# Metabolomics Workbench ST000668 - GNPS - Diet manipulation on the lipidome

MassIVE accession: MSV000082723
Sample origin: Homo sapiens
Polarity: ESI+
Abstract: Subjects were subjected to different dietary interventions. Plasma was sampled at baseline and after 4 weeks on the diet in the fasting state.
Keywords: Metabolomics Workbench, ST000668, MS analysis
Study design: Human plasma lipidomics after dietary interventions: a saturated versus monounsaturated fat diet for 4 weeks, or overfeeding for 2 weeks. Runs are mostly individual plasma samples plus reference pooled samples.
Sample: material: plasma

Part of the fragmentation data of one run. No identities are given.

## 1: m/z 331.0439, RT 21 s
strong (>30%): 162.1120
medium (5-30%): 132.0762 198.0951 225.0355 287.0586 331.0413
weak (<5%): 96.9219 135.0018 149.0224 165.0135 180.0878 198.1120 225.0563 225.0682 248.9984 269.0471 285.1278 299.1422

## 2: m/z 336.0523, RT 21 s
strong (>30%): 162.1119
medium (5-30%): 198.0977 225.0300 299.1340 305.0711 331.0462
weak (<5%): 132.0753 160.0342 162.0643 165.0163 180.0847 198.0831 225.1095 243.0634 249.1031 285.1338 331.2073

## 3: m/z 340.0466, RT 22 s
strong (>30%): 162.1119
medium (5-30%): 132.0764 140.0659 160.0354 162.0483 164.0215 176.0656 198.0959 225.0312 287.0555 299.1483 331.0469
weak (<5%): 157.1239 180.0842 203.0510 212.8562 220.0362 314.1453

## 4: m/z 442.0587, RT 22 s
strong (>30%): 162.1116 176.0648 191.0391 198.0973 299.1449 331.0453
medium (5-30%): 112.8949 135.0017 137.9460 162.0498 220.0467 225.0343 249.0586 274.7845 292.8778 305.0651 390.9777 391.1771

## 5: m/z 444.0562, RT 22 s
strong (>30%): 114.8920 162.1116 176.0634 198.0953 272.7965 277.9055
medium (5-30%): 149.0227 162.0467 176.0834 191.0367 243.0546 274.7956 287.0543 292.8821 331.0521 349.0486 390.9860 391.1589

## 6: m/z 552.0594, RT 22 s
strong (>30%): 114.8919 136.9392 149.9917 162.0464 162.1117 176.0601 202.9767 276.9029 277.9007 278.8967 279.9037 285.9757 300.9476 331.0478 443.8958
medium (5-30%): 218.9458 292.8729 390.7180

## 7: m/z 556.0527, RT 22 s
strong (>30%): 112.8931 136.9395 162.1109 218.9407 268.9987 272.7940 276.9016 277.9037 292.8772 293.8772 331.0413 391.1854 443.9111 530.9708
medium (5-30%): 176.0626 279.8995 391.1100 480.9276

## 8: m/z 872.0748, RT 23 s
strong (>30%): 262.9254 278.8987 284.9717 292.8775 300.9446 442.9053 524.9109 606.7456 606.9111
medium (5-30%): 218.9439 270.8304 276.9026 277.9077 294.8740 316.9199 426.9316 464.9538 508.9361

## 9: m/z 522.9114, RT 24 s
strong (>30%): 138.9375 202.9684 218.9435 220.9401 276.9018 284.9713 300.9457 302.9440 316.9197 318.9191 448.9766 482.9246
medium (5-30%): 136.9385 236.9158 260.9269 268.9976 440.9050 522.9088

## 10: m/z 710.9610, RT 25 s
strong (>30%): 218.9423 234.9162 300.9452 316.9195 398.9222 480.9257 496.8976 578.8996 676.8760
medium (5-30%): 136.9392 332.8931 414.8966 464.9492 546.9517 562.9284 612.8479 660.9063 710.9592

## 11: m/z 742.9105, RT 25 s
strong (>30%): 218.9418 300.9456 316.9196 464.9507 480.9246 546.9536 562.9260 578.9011 742.9065
medium (5-30%): 234.9161 284.9718 382.9469 398.9213 496.8980 644.9290 660.9001 676.8804 710.9574

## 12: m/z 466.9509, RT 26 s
strong (>30%): 202.9689 218.9437 284.9722 300.9456 464.9536
medium (5-30%): 136.9403 138.9378 186.9958 220.9423 268.9963 302.9438 366.9748 382.9496 406.9695 465.2723 466.9509
weak (<5%): 160.8991 268.8297

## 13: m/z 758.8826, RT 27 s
strong (>30%): 176.8757 218.9425 234.9158 236.9152 292.8771 300.9467 316.9192 318.9185 332.8953 414.8955 464.9471 472.8560 498.8975 512.8754 514.8592 578.9022 596.8737 758.8816

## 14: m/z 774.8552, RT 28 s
strong (>30%): 218.9422 234.9171 300.9454 316.9193 332.8921 480.9268 498.9026 512.8773 578.9005 596.8722 758.8812
medium (5-30%): 292.8767 318.9188 340.8806 398.9231 414.9010 464.9534 496.8989

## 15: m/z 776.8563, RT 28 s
strong (>30%): 218.9425 300.9474 316.9220 332.8936 480.9270 496.8977 498.9002 512.8670 578.8984 596.8759 774.8459
medium (5-30%): 234.9162 318.9115 398.9230 400.9233 416.8938 695.1837 758.8876

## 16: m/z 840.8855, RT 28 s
strong (>30%): 234.9167 300.9464 316.9197 414.8956 480.9227 496.9019 578.9016 594.8849 596.8791 758.8882
medium (5-30%): 218.9424 284.9729 318.9275 498.9043 610.8541 694.8406 758.9542 774.8805

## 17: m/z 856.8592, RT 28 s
strong (>30%): 218.9416 234.9199 300.9502 316.9194 414.8949 480.9244 496.9008 578.9075 594.8716 596.8774 758.8825
medium (5-30%): 318.9166 382.9586 427.1356 453.1668 464.9525 512.8678 676.8809

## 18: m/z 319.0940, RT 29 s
strong (>30%): 136.9380 138.9382 245.1115 295.0160 319.0921
medium (5-30%): 94.9289 135.0786 176.9344 274.9093 277.2131 294.9330 295.1973
weak (<5%): 180.0758 295.1257

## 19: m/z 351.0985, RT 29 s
strong (>30%): 138.9375 295.0084 319.0942
medium (5-30%): 136.9382 149.1449 186.9966 236.9117 245.1176 248.2097 269.0311 294.9354 295.1694 318.9200 351.1005
weak (<5%): 162.0466 220.9344 220.9470 268.9956

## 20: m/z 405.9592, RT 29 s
strong (>30%): 136.9405 202.9707 218.9408 268.9995 295.0134 300.9447 319.0898 346.0187 351.1003 351.1895 382.9537 383.3307 405.9591
medium (5-30%): 122.0680 220.9462 295.1270 383.1322 389.1874

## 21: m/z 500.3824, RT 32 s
strong (>30%): 426.1387 500.3803
medium (5-30%): 59.0531 175.1341 233.1751 355.2651 373.2728 425.3121 442.3390 447.3455 483.3535
weak (<5%): 117.0913 291.2193 349.2549 387.1821 426.3158 429.3340 465.3503

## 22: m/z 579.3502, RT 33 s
strong (>30%): 521.3085 579.3500
medium (5-30%): 426.1392 483.3548 500.3788
weak (<5%): 425.3118 442.3382 447.3436 465.3617 475.1505

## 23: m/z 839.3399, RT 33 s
strong (>30%): 425.1368 453.1672
medium (5-30%): 579.3501 839.3377
weak (<5%): 521.3079

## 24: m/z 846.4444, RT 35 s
strong (>30%): 415.2108 432.2373 846.4395
medium (5-30%): 119.0867 281.1392
weak (<5%): 135.0815 295.1180 397.2007 413.8876 473.2644 502.3156

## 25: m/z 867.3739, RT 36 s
strong (>30%): 453.1661 867.3663
medium (5-30%): 451.7234 454.0588 454.0797 454.2452 454.3787 454.4103 454.5550 454.7213 454.8809 455.0572
weak (<5%): 415.2110 454.2901 455.1944

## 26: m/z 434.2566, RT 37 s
strong (>30%): 119.0860 416.2155 417.2190
medium (5-30%): 120.0894 121.0926 135.0806 136.0837 282.1417 283.1442
weak (<5%): 69.0348 107.0863 129.0548 133.0649 137.0866 147.0651 281.1379 297.1238 399.2074

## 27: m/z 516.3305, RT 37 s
strong (>30%): 417.2179
medium (5-30%): 102.1284 135.0808 416.2149 434.2442 516.3323
weak (<5%): 119.0852 120.0889 121.0925 136.0835 137.0879 281.1396 282.1413 283.1448 297.1254 399.2058 433.2408

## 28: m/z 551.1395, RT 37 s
strong (>30%): 417.2160 453.1686 516.3306
medium (5-30%): 416.2171 434.2417 551.1406
weak (<5%): 137.0698 281.1338 283.1423 449.2630 452.8583 491.2656 516.2799 516.3787

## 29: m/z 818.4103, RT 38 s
strong (>30%): 415.2116 432.2391 453.1684 541.3956 558.4194
medium (5-30%): 119.0851 135.0800 175.1331 281.1411 387.1816 404.2076 417.2178 516.3292 551.1396 551.3247 818.4177
weak (<5%): 233.1737 291.2182

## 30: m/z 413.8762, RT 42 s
strong (>30%): 119.0858 133.0646
medium (5-30%): 117.0713 120.0925 129.0521 134.0697 135.0800 144.0908 151.0724 226.1389 280.1275 346.2068
weak (<5%): 115.0518 263.1283

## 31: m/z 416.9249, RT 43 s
strong (>30%): 119.0856 120.0890
medium (5-30%): 121.0923 135.0801 136.0838
weak (<5%): 115.0542 116.0583 117.0695 118.0730 133.0647 134.0678 137.0860 147.0649 281.1390 282.1417 283.1441 297.1229 399.2085

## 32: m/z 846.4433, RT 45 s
strong (>30%): 415.2107 432.2379
medium (5-30%): 119.0859 281.1383 846.4424
weak (<5%): 135.0806 295.1172 397.2004 413.8870 437.1927 460.2705 473.2647

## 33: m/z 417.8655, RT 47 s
strong (>30%): 119.0855 120.0889
medium (5-30%): 121.0926 133.0648 135.0801 136.0834 137.0862 249.1119 267.1218
weak (<5%): 116.0581 117.0689 118.0750 129.0561 134.0684 185.0945 283.1443 284.1422 401.2203

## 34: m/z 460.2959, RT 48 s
strong (>30%): 119.0862 415.2127
medium (5-30%): 135.0808 281.1389
weak (<5%): 107.0861 129.0547 133.0648 147.0652 295.1179 397.2017

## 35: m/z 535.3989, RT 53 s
strong (>30%): 393.0869 449.1491 453.1679
medium (5-30%): 337.0243 475.1511 509.2050 522.2397 535.4013
weak (<5%): 260.9930 321.0501 397.0802 437.1927 447.7173 466.1739 505.2252 517.3860 522.3193 522.4281

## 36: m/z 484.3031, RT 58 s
strong (>30%): 403.3571 413.3416 431.3514 449.3618 467.3720 484.3057
medium (5-30%): 88.1130 389.3415 395.3318 421.3669
weak (<5%): 279.2314 291.2323 305.2488 317.2462 319.2631 331.2619 333.2782 385.3446

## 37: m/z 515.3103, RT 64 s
strong (>30%): 502.3170 515.3116
medium (5-30%): 59.0627 135.0811 161.1315 261.1126 263.1285 325.2128 365.1344 439.2469 457.2553 457.2931 502.4026
weak (<5%): 133.0635 371.1954 388.2155 430.2595 502.3715

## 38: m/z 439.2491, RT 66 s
strong (>30%): 230.2471 337.2131
medium (5-30%): 119.0865 187.1110 212.2392 239.1535 240.1596 381.1089 381.1640 381.2228 381.2558 381.3167 439.2429
weak (<5%): 133.0655 230.2691 251.0095 261.1162 337.1034

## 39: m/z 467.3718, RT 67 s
strong (>30%): 149.0235 313.1203 427.2382
medium (5-30%): 159.0806 177.0439 191.0695 201.1247 205.0915 209.0794 215.1419 219.0595 219.1382 279.0924 279.1141 279.1592 313.1372 386.2102 386.2377

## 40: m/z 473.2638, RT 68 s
strong (>30%): 59.0627 184.0737 468.3115 473.2642
medium (5-30%): 149.0236 181.0501 201.1264 209.0780 279.0925 279.1536 313.1206 386.2093 415.3216 427.2350 449.3474 450.2986 467.3790 468.2948

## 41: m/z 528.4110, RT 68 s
strong (>30%): 184.0724 518.3242
medium (5-30%): 468.3092 473.2632 500.3109 511.3905 528.4101
weak (<5%): 133.0867 279.1592 313.1174 415.2081 427.2327 449.3613 450.3002 473.3138 473.3612 475.3880 493.3829

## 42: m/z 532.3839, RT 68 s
strong (>30%): 518.3231 528.4095 532.3904
medium (5-30%): 184.0723 371.2265 468.3073 473.2621 493.3920 500.3115 511.3875 515.3578
weak (<5%): 133.0859 177.1126 277.2149 313.1238 403.2342 528.2905 528.3217

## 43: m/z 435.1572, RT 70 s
strong (>30%): 274.2737 435.1555
medium (5-30%): 149.0245 256.2607 317.1148 318.3014
weak (<5%): 149.0364 191.0822 205.0845 209.0790 230.2591 279.1638 289.2574 299.2608 301.2686 317.1934 317.2839 324.2154

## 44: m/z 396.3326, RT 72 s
strong (>30%): 133.0871 149.0229 301.1399
medium (5-30%): 85.1039 167.0365 239.1453 241.0584 379.3039 391.1792 391.2071 391.2829 391.2950
weak (<5%): 119.0785 121.0331 163.0423 187.1107 198.9849

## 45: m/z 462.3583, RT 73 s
strong (>30%): 397.1957 399.2482 419.1783
medium (5-30%): 119.0869 120.0877 134.0689 135.0807 207.1020 221.1547 223.1734 263.1288 299.1604 299.1788 301.1413 399.2098 445.3442 455.2455 455.3093

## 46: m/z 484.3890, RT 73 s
strong (>30%): 397.2002 399.2492 419.1802 484.3848
medium (5-30%): 88.1132 133.0999 223.1685 263.1279 299.1588 399.2057 403.3521 413.3360 431.3490 445.3333 449.3604 455.2502 462.2707 467.3693

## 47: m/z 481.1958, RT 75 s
strong (>30%): 405.1643 465.2227 481.1997
medium (5-30%): 447.3487 465.2689
weak (<5%): 133.0629 173.1225 277.2252 293.2412 340.2830 411.3230 412.3289 429.3423 464.2373 465.3145 465.3544

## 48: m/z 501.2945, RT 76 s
strong (>30%): 59.0628 133.0645 249.1122 465.2237 481.1965 488.3009 501.2953
medium (5-30%): 177.1293 231.1013 291.1593 309.1698 405.1683 415.2112 425.2329 465.3584 471.2755 471.3299 488.3493

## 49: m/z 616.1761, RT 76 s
strong (>30%): 531.2460 590.3203 616.1759
medium (5-30%): 465.2230 481.1965 488.2989 501.2946 557.1633 590.4271
weak (<5%): 249.1112 405.1659 407.2526 415.2108 487.2177 488.3503 501.2297 501.3917 558.2983

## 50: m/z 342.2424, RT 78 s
strong (>30%): 133.0634
medium (5-30%): 134.0700 231.1015 231.1106 249.1137 291.2878 292.2702 309.1460 309.1640 309.2601 342.2430
weak (<5%): 121.1054 123.1193 133.1043 142.0767 184.0753 187.1340 309.2055

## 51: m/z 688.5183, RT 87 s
strong (>30%): 688.5212
medium (5-30%): 184.0725 496.3398 503.3064
weak (<5%): 89.0604 133.0856 177.1118 221.1374 415.2516 459.2816 478.3290 671.4942 686.3146

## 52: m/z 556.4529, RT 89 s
strong (>30%): 483.2486 542.3216
medium (5-30%): 518.3223 521.4194
weak (<5%): 133.0849 146.9811 337.2740 371.2277 379.2833 391.3571 439.2218 459.2469 491.3698 503.4086 539.4287 540.5928

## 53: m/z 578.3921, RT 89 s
strong (>30%): 184.0727 520.3391 542.3187 558.2940 566.3199 570.3549
medium (5-30%): 483.2453 499.2227 502.3322 507.2488 518.3212 521.4205 552.3445 556.4471 578.3921
weak (<5%): 371.2263 503.4110 523.4169

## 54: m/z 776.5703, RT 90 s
strong (>30%): 644.4943 732.5469 776.5718
medium (5-30%): 133.0858 459.2791 547.3306 591.3572 600.4679
weak (<5%): 177.1116 221.1385 327.2031 415.2537 507.2509 520.3354 570.3547 627.4646 715.5129 774.0891

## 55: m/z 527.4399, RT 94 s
strong (>30%): 327.2014 512.4149
medium (5-30%): 478.2956 495.3934
weak (<5%): 59.0620 133.0861 177.1113 221.1379 239.1501 283.1741 337.2753 459.3802 460.2820 461.1839 527.4412

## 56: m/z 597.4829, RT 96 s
strong (>30%): 509.2638 546.3550 568.3370
medium (5-30%): 184.0737 496.3394 528.3453 534.2930
weak (<5%): 59.0626 146.9819 363.2900 512.4168 535.2963 545.9603 568.4344

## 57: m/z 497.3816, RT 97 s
strong (>30%): 184.0739
medium (5-30%): 104.1082 185.0763 478.3289 479.3326
weak (<5%): 86.0975 105.1109 124.9997 313.2743 314.2771 495.7555

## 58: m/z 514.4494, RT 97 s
strong (>30%): 184.0737 497.3431
medium (5-30%): 185.0764 479.3329
weak (<5%): 125.0003 314.2757 329.2091 496.3409

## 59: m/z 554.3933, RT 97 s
strong (>30%): 496.3393 497.3420
medium (5-30%): 184.0728 478.3266 479.3298 521.3433 554.3916
weak (<5%): 104.1062 125.0014 185.0770 313.2752 503.3273 503.4105 504.4102 514.4193 521.4170

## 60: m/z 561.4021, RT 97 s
strong (>30%): 496.3396 497.3424 561.3994
medium (5-30%): 184.0733 478.3303 521.3405 554.3954
weak (<5%): 313.2701 329.2127 479.3311 503.3339 514.4235 519.3983 521.4165 539.3987

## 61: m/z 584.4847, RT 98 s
strong (>30%): 496.3391 497.3443 561.3984
medium (5-30%): 184.0737 478.3279 521.3422 554.3939 584.4785
weak (<5%): 371.2237 479.3328 503.3368 503.4116 514.4310 521.4190 561.3032 561.4509

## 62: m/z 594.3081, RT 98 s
strong (>30%): 496.3391 497.3414 561.3970 594.3096
medium (5-30%): 184.0736 478.3289 521.3389 534.2855 584.3085 584.4802
weak (<5%): 479.3307 503.3329 514.4296 521.4224 525.2339 554.3837 554.4085 567.4489

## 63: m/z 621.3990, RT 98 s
strong (>30%): 496.3392 497.3419 561.3983 594.3070 605.4233 621.3959
medium (5-30%): 184.0731 478.3324 479.3265 521.3426 534.2875 547.3549 554.3868 584.3146 584.4764 605.4656
weak (<5%): 514.4107 549.4574

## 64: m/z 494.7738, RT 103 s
strong (>30%): 239.1484 407.3371 424.3625
medium (5-30%): 177.1111
weak (<5%): 133.0857 151.0951 184.0728 195.1221

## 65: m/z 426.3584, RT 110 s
strong (>30%): 195.1227 363.3104 426.3581
medium (5-30%): 85.0297 133.0856 177.1128 325.2141 338.2071 380.3346 409.3349
weak (<5%): 144.1013 151.0959 241.1539 321.2249 337.2085 367.2810 380.2405 380.2641

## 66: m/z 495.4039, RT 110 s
strong (>30%): 283.1757 426.3580 429.3197 468.3896
medium (5-30%): 133.0864 177.1120 195.1227 325.2082 363.3110 380.3387 451.3637 495.4100
weak (<5%): 221.1285 338.2103 409.3485 459.3822 466.8947 477.3789

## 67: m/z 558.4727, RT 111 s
strong (>30%): 485.2639 544.3381
medium (5-30%): 339.2887 522.3551
weak (<5%): 146.9813 263.2375 281.2473 299.2585 317.2696 504.3434 523.4358 534.2979

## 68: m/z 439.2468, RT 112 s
strong (>30%): 319.1946 337.2055
medium (5-30%): 133.0641 135.0802 355.2137 379.2147 379.2505 439.2478
weak (<5%): 119.0861 129.0547 133.1043 159.1160 161.1323 263.1266 305.1809 336.1251 338.2025 351.2205

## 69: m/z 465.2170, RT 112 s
strong (>30%): 337.2047 379.2516
medium (5-30%): 119.0842 220.1247 235.1474 237.1659 319.1952 331.1459 355.2175 379.2174 439.2491 448.3496
weak (<5%): 131.0852 197.0722 313.1322 351.2244 377.2420 465.2158

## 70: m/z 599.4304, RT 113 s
strong (>30%): 184.0730 337.2052 510.3554 599.4344
medium (5-30%): 319.1938 379.2525 492.3450
weak (<5%): 59.0625 125.0000 235.1476 331.1453 355.2137 465.2195 526.2892

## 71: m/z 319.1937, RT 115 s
strong (>30%): 298.2734
medium (5-30%): 56.9659 169.8936 200.2316 319.1927
weak (<5%): 151.0964

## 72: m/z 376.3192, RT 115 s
strong (>30%): 298.2771 337.2037 341.2671 376.3170
medium (5-30%): 319.1914 319.2116
weak (<5%): 298.2413 337.2364 341.0818 341.1887

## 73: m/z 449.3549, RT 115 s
strong (>30%): 298.2749 341.2685 376.3181
medium (5-30%): 59.0616 319.1927 337.1952 379.2635
weak (<5%): 59.0711 190.0931 227.0973 281.2711 337.2161 341.0884 376.3492 379.2419 449.3612

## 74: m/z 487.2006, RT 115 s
strong (>30%): 337.2054 341.2636 376.3162 487.1967
medium (5-30%): 281.2581 298.2749 319.1893 337.2215 341.0910 341.1855 341.2148 376.2342 379.2540 431.3448 449.3792
weak (<5%): 219.0516 219.0662 376.3379
